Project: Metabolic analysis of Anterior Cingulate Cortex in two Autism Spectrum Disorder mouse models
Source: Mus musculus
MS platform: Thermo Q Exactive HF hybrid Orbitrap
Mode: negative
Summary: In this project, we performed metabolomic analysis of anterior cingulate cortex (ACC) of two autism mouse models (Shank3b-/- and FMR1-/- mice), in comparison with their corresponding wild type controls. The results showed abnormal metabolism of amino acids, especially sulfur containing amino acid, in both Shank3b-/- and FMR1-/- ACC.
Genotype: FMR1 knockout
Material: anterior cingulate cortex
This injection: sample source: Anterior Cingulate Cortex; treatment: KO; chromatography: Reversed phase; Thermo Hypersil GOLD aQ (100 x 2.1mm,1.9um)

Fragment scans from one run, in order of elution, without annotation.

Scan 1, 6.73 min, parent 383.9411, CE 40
```text
{302.2856, 375}
{221.2477, 257}
{207.9796, 269}
{140.9657, 273}
{59.0141, 1000}
```

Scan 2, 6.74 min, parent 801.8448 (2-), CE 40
```text
{947.5527, 529}
{801.8370, 639}
{793.3297, 1000}
{792.8237, 636}
{762.9024, 511}
{423.3888, 455}
{302.3000, 851}
{150.4824, 483}
{149.1205, 479}
{128.0357, 519}
```

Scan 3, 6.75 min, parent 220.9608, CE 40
```text
{177.9678, 308}
{172.9467, 238}
{121.0147, 224}
{80.9650, 234}
{59.0138, 1000}
```

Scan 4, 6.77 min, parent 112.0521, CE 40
```text
{112.0520, 1000}
{74.6121, 33}
{68.0409, 30}
{50.7023, 26}
```

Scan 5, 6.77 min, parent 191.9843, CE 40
```text
{150.9350, 24}
{107.9264, 54}
{90.9234, 23}
{59.0140, 1000}
```

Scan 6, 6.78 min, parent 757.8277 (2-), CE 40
```text
{1229.0955, 211}
{757.8217, 1000}
{749.3206, 227}
{735.8174, 277}
{132.7950, 206}
{128.0361, 379}
```

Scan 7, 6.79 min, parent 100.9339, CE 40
```text
{100.9339, 1000}
{93.9426, 58}
```

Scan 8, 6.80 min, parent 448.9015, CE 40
```text
{140.1112, 939}
{134.1266, 837}
{133.8866, 826}
{102.4581, 1000}
```

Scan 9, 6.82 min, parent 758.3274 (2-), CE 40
```text
{758.3332, 1000}
{749.8187, 404}
{494.5143, 403}
{201.1102, 325}
{151.0616, 310}
{147.0026, 380}
{139.1750, 345}
{128.0359, 460}
{127.0509, 342}
```

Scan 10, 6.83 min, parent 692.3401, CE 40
```text
{692.3383, 1000}
{564.3616, 542}
{329.2812, 530}
{260.3175, 556}
{66.9926, 480}
{54.9802, 464}
```

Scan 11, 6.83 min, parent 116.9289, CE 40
```text
{116.9289, 1000}
{100.9262, 57}
{99.9261, 334}
```

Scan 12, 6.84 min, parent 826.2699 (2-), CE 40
```text
{1031.3315, 821}
{411.9525, 836}
{296.6194, 768}
{293.7699, 723}
{123.0024, 709}
{122.6168, 661}
{114.5694, 614}
{114.1719, 1000}
```

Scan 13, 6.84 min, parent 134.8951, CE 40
```text
{134.8951, 1000}
{114.8568, 9}
{99.9260, 52}
```

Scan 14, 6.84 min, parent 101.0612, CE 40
```text
{101.0611, 436}
{100.9339, 326}
{100.9262, 277}
{99.9262, 1000}
```

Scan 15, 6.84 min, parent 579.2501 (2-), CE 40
```text
{749.9790, 936}
{554.7746, 913}
{230.2270, 1000}
{202.9778, 871}
{178.9421, 783}
{113.4815, 799}
{107.8362, 839}
{86.7118, 862}
{83.0588, 890}
```

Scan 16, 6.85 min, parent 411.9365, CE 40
```text
{302.2940, 367}
{257.6415, 218}
{235.9739, 573}
{118.6028, 232}
{108.4176, 247}
{93.5791, 248}
{86.5260, 213}
{59.2555, 229}
{59.0141, 1000}
```

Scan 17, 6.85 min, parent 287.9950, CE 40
```text
{228.7620, 153}
{221.8855, 176}
{144.0531, 229}
{120.1132, 168}
{59.0140, 1000}
{53.9411, 153}
```

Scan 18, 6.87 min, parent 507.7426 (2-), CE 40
```text
{531.1551, 870}
{373.2917, 723}
{218.5599, 672}
{184.7158, 744}
{155.8914, 1000}
{137.7491, 684}
```

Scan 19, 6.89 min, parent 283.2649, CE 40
```text
{283.2649, 1000}
{70.8153, 11}
```

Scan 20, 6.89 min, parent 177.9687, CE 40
```text
{177.9685, 27}
{151.9532, 35}
{91.9314, 27}
{90.9238, 37}
{59.0141, 1000}
```

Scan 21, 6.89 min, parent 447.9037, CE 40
```text
{244.0379, 853}
{210.1849, 948}
{195.0062, 918}
{146.6080, 914}
{119.5302, 942}
{70.4754, 906}
{51.7709, 1000}
```

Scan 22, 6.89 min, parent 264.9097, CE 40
```text
{264.9116, 576}
{220.9041, 302}
{142.9253, 1000}
{111.0749, 272}
```

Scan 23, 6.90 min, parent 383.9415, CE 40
```text
{361.2018, 320}
{321.5447, 311}
{235.9749, 349}
{159.5200, 308}
{157.5820, 293}
{153.7749, 287}
{148.3766, 308}
{139.7375, 288}
{104.2149, 313}
{59.0141, 1000}
```

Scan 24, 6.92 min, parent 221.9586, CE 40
```text
{177.9681, 681}
{167.9004, 109}
{96.9743, 100}
{59.0140, 1000}
```

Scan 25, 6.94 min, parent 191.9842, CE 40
```text
{147.9315, 25}
{107.9265, 64}
{90.9239, 23}
{74.0250, 39}
{59.0140, 1000}
```

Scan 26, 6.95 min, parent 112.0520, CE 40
```text
{112.0520, 1000}
{59.0086, 38}
```

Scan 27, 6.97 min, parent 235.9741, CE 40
```text
{235.9741, 48}
{208.9506, 27}
{191.9844, 84}
{59.0140, 1000}
```

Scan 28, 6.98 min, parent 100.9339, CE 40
```text
{101.0611, 486}
{100.9339, 316}
{100.9262, 267}
{99.9261, 1000}
```

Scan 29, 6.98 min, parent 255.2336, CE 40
```text
{255.3134, 10}
{255.2337, 1000}
{255.1706, 11}
{255.1417, 7}
```

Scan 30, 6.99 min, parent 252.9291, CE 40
```text
{116.9287, 1000}
{113.7658, 309}
{101.1346, 313}
{95.4475, 232}
{78.5268, 271}
{65.1687, 275}
```

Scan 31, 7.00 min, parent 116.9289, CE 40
```text
{116.9289, 1000}
{100.9262, 57}
{99.9261, 354}
```

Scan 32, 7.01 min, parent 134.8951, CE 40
```text
{134.8951, 1000}
{107.0506, 9}
{99.9260, 50}
```

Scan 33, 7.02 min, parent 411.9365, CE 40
```text
{371.2021, 204}
{261.1317, 196}
{235.9739, 674}
{234.9764, 253}
{95.9631, 181}
{59.0140, 1000}
{58.0221, 184}
```

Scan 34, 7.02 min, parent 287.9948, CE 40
```text
{122.4267, 255}
{109.1664, 243}
{78.2978, 207}
{71.7686, 225}
{60.4072, 221}
{59.0140, 1000}
```

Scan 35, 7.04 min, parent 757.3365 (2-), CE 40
```text
{757.3326, 1000}
{735.3139, 317}
{215.1308, 225}
{210.6786, 260}
{190.4763, 292}
{151.0434, 240}
{138.9191, 253}
{128.0350, 289}
{120.3460, 333}
{119.9041, 364}
```

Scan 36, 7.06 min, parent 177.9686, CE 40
```text
{177.9688, 23}
{151.9534, 22}
{91.9318, 41}
{91.9214, 20}
{90.9241, 46}
{59.0140, 1000}
```

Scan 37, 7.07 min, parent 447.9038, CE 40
```text
{242.4821, 686}
{114.1629, 1000}
{112.7086, 688}
{110.4585, 668}
{96.3624, 670}
{95.5986, 678}
{90.5682, 759}
{88.8503, 676}
{71.5572, 650}
{61.2158, 681}
```

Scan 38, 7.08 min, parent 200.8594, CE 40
```text
{200.8597, 651}
{100.9261, 47}
{99.9262, 1000}
{59.0141, 316}
```

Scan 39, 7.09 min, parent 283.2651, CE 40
```text
{283.2649, 1000}
{70.8154, 10}
```

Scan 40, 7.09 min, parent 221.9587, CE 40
```text
{177.9688, 528}
{133.7753, 102}
{73.2337, 116}
{59.0140, 1000}
```

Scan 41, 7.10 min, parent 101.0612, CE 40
```text
{101.0611, 1000}
{64.9276, 35}
```

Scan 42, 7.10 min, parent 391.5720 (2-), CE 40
```text
{346.0584, 419}
{255.0908, 815}
{205.7224, 403}
{202.0648, 411}
{167.8343, 400}
{136.5162, 385}
{125.7122, 365}
{101.9809, 365}
{78.9593, 1000}
{59.8382, 393}
```

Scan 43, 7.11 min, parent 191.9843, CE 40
```text
{120.2339, 22}
{107.9269, 54}
{59.0140, 1000}
```

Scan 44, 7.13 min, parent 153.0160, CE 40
```text
{153.0165, 221}
{133.0094, 1000}
{124.4269, 78}
{79.2374, 74}
{77.8822, 86}
{66.6792, 90}
{63.1628, 86}
{53.3455, 72}
```

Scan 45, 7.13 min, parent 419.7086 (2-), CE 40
```text
{746.8613, 315}
{554.1396, 311}
{335.8987, 301}
{226.1204, 1000}
{212.8874, 307}
{178.4466, 319}
{151.4170, 307}
{129.1041, 456}
{96.0093, 911}
{58.3736, 288}
```

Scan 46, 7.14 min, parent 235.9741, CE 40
```text
{235.9743, 50}
{208.9512, 27}
{191.9846, 78}
{59.0140, 1000}
```

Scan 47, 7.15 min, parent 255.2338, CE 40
```text
{255.2338, 1000}
{63.8078, 11}
```

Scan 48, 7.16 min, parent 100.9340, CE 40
```text
{101.0611, 455}
{100.9340, 274}
{100.9262, 274}
{99.9261, 1000}
```

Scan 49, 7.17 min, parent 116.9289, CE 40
```text
{116.9289, 1000}
{100.9262, 61}
{99.9261, 350}
```

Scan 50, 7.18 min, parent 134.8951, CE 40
```text
{134.8951, 1000}
{107.0505, 10}
{99.9260, 51}
```

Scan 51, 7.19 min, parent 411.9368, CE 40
```text
{302.2787, 291}
{279.1469, 258}
{235.9744, 448}
{219.2021, 255}
{59.0141, 1000}
{54.0199, 232}
```

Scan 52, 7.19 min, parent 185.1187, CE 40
```text
{185.1194, 1000}
{99.9258, 310}
```

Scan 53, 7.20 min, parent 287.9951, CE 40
```text
{150.1013, 172}
{149.1226, 210}
{108.0689, 194}
{59.0140, 1000}
```

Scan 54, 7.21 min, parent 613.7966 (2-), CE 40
```text
{710.2747, 654}
{198.3436, 595}
{141.9877, 517}
{128.0357, 1000}
{123.9434, 575}
{104.7144, 530}
```

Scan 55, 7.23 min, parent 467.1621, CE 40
```text
{326.2186, 885}
{266.3641, 1000}
{187.0735, 850}
```

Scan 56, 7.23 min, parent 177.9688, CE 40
```text
{177.9696, 29}
{151.9535, 35}
{91.9319, 22}
{90.9242, 34}
{59.0141, 1000}
```

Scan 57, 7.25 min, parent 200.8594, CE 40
```text
{200.8597, 751}
{139.1134, 31}
{100.9261, 40}
{99.9261, 1000}
{59.0140, 309}
```

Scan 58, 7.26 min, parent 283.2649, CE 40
```text
{283.3485, 8}
{283.3426, 9}
{283.2650, 1000}
{283.1911, 6}
{283.1612, 5}
```

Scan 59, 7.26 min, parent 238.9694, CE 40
```text
{238.9702, 43}
{220.9032, 36}
{211.9459, 69}
{195.9058, 34}
{194.9060, 217}
{176.8957, 57}
{142.9254, 71}
{116.9289, 306}
{60.0175, 25}
{59.0141, 1000}
```

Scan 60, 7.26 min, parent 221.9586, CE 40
```text
{179.3663, 133}
{177.9688, 405}
{141.4443, 107}
{127.9930, 98}
{87.4429, 107}
{59.0140, 1000}
{55.1976, 113}
{51.2291, 112}
{50.2142, 110}
```

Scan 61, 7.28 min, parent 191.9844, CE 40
```text
{107.9267, 62}
{59.0141, 1000}
```

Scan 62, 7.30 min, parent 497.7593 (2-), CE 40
```text
{302.3029, 1000}
{286.6064, 644}
{183.3499, 604}
{172.9583, 688}
{163.0885, 650}
{139.3275, 620}
{96.0098, 792}
{84.3614, 546}
{77.6003, 633}
{69.0302, 583}
```

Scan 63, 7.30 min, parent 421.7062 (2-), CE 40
```text
{775.6252, 692}
{542.1840, 706}
{426.2312, 694}
{328.4710, 721}
{310.5820, 726}
{242.7975, 777}
{115.0523, 1000}
{107.5649, 743}
{84.4760, 715}
{61.7623, 701}
```

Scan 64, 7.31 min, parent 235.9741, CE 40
```text
{235.9740, 49}
{208.9514, 29}
{191.9845, 82}
{59.0140, 1000}
```

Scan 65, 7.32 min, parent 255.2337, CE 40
```text
{255.2337, 1000}
{63.8078, 10}
```

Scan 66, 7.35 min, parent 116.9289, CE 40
```text
{116.9290, 1000}
{100.9262, 65}
{99.9261, 343}
```

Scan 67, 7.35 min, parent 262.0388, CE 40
```text
{262.0385, 573}
{256.1269, 402}
{218.0121, 381}
{182.8833, 343}
{131.0143, 772}
{130.0175, 1000}
{101.8540, 395}
```

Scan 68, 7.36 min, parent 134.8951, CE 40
```text
{134.8950, 1000}
{99.9260, 43}
```

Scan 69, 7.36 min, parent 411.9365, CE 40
```text
{302.2924, 522}
{235.9736, 640}
{176.1808, 326}
{73.0704, 328}
{61.0763, 378}
{59.0140, 1000}
```

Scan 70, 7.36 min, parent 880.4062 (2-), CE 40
```text
{1021.3514, 963}
{831.4437, 926}
{821.8027, 1000}
{547.2738, 844}
{244.9599, 957}
{195.3588, 908}
```

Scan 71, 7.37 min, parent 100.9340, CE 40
```text
{100.9340, 1000}
{57.0344, 51}
```

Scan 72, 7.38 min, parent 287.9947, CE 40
```text
{157.9630, 201}
{136.3114, 175}
{121.7326, 205}
{99.6895, 168}
{95.8154, 191}
{85.0877, 188}
{59.0141, 1000}
```

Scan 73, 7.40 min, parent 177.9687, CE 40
```text
{151.9531, 29}
{91.9317, 22}
{90.9240, 45}
{59.0140, 1000}
```

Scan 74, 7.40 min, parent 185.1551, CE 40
```text
{185.1546, 1000}
{99.9262, 401}
```

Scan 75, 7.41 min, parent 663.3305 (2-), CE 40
```text
{663.3288, 689}
{608.5110, 356}
{451.6482, 341}
{145.0992, 453}
{132.0206, 362}
{128.0357, 1000}
```

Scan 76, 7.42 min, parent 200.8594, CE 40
```text
{200.8597, 756}
{100.9263, 29}
{99.9261, 1000}
{59.0140, 302}
```

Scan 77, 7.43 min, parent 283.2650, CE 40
```text
{283.2649, 1000}
{70.8154, 11}
```

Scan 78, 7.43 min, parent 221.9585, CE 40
```text
{177.9686, 693}
{150.0819, 124}
{136.0349, 126}
{59.0141, 1000}
```

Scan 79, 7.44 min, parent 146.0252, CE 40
```text
{146.0254, 1000}
{65.9576, 82}
```

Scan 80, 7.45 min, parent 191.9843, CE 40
```text
{107.9267, 64}
{59.0140, 1000}
```

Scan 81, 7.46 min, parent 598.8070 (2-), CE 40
```text
{763.9222, 991}
{628.9846, 1000}
{587.9974, 781}
{322.8767, 946}
{238.2526, 852}
{226.1193, 910}
{154.5883, 791}
{114.1752, 820}
{108.9639, 965}
{94.6557, 973}
```

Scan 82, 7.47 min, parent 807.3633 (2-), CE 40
```text
{1205.1517, 502}
{807.3682, 1000}
{798.3632, 623}
{623.5922, 551}
{482.0728, 589}
{228.1145, 477}
{152.8435, 448}
{137.4144, 427}
{128.0361, 786}
{121.0446, 435}
```

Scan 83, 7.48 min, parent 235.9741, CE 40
```text
{235.9741, 45}
{208.9507, 27}
{191.9847, 76}
{59.0140, 1000}
```

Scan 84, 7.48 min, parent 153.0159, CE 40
```text
{153.0165, 214}
{133.0095, 1000}
{86.0513, 88}
{83.8686, 69}
```

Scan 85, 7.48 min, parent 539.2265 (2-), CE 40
```text
{563.5885, 625}
{477.9700, 605}
{469.4421, 586}
{302.3125, 758}
{302.2782, 1000}
{210.5366, 652}
{178.2370, 601}
{149.1280, 781}
{118.3346, 601}
{105.8293, 625}
```

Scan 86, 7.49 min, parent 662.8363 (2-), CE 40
```text
{653.9596, 554}
{402.6996, 509}
{256.9786, 448}
{256.8490, 487}
{226.1199, 1000}
{217.3224, 470}
{194.5301, 440}
{103.1849, 445}
{96.0091, 581}
{93.5462, 448}
```

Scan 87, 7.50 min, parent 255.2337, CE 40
```text
{255.2992, 15}
{255.2338, 1000}
```

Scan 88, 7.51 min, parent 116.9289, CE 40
```text
{116.9290, 1000}
{100.9262, 68}
{99.9262, 356}
```

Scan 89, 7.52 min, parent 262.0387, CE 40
```text
{262.0390, 528}
{180.2881, 343}
{147.6175, 347}
{131.0136, 1000}
{130.0176, 949}
{93.6666, 340}
```

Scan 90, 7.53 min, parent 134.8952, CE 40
```text
{134.8951, 1000}
{99.9263, 51}
```

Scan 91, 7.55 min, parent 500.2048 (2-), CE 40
```text
{158.4313, 328}
{138.4911, 283}
{129.9060, 308}
{128.0359, 522}
{108.3161, 302}
{96.0093, 1000}
{92.3408, 295}
{80.8895, 324}
```

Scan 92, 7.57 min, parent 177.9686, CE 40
```text
{151.9530, 33}
{91.9213, 33}
{90.9237, 20}
{59.0140, 1000}
```

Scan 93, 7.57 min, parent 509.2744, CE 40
```text
{509.2729, 1000}
{443.6408, 308}
{207.4340, 242}
{172.9538, 252}
{170.2587, 247}
{84.7824, 236}
{79.2599, 252}
{77.6956, 210}
{50.6558, 203}
```

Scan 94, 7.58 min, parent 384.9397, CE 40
```text
{240.0961, 224}
{207.9800, 319}
{156.1247, 189}
{149.1371, 212}
{81.0287, 203}
{59.0141, 1000}
```

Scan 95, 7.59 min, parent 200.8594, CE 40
```text
{200.8597, 705}
{100.9263, 30}
{99.9261, 1000}
{59.0140, 309}
```

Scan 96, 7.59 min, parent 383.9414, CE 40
```text
{302.2843, 253}
{235.9733, 629}
{215.1384, 272}
{207.9778, 310}
{110.0281, 276}
{59.0140, 1000}
```

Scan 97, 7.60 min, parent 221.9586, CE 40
```text
{177.9683, 441}
{169.2169, 141}
{149.1246, 149}
{59.0140, 1000}
```

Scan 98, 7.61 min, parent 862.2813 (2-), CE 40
```text
{767.8860, 246}
{302.3040, 1000}
{279.6002, 202}
{128.8564, 266}
```

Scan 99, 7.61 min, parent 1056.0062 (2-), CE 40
```text
{1056.0023, 528}
{1047.9946, 757}
{1047.4993, 1000}
{1047.0044, 789}
{1038.4995, 383}
{1037.9934, 428}
{302.3022, 803}
{283.1786, 260}
{203.6021, 185}
{180.0776, 203}
```

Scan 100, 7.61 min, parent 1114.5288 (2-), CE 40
```text
{1114.5332, 626}
{1106.0187, 1000}
{1105.5287, 862}
{1105.0105, 946}
{748.2177, 461}
{614.6968, 350}
{461.6628, 393}
{401.2438, 386}
{386.7859, 384}
```
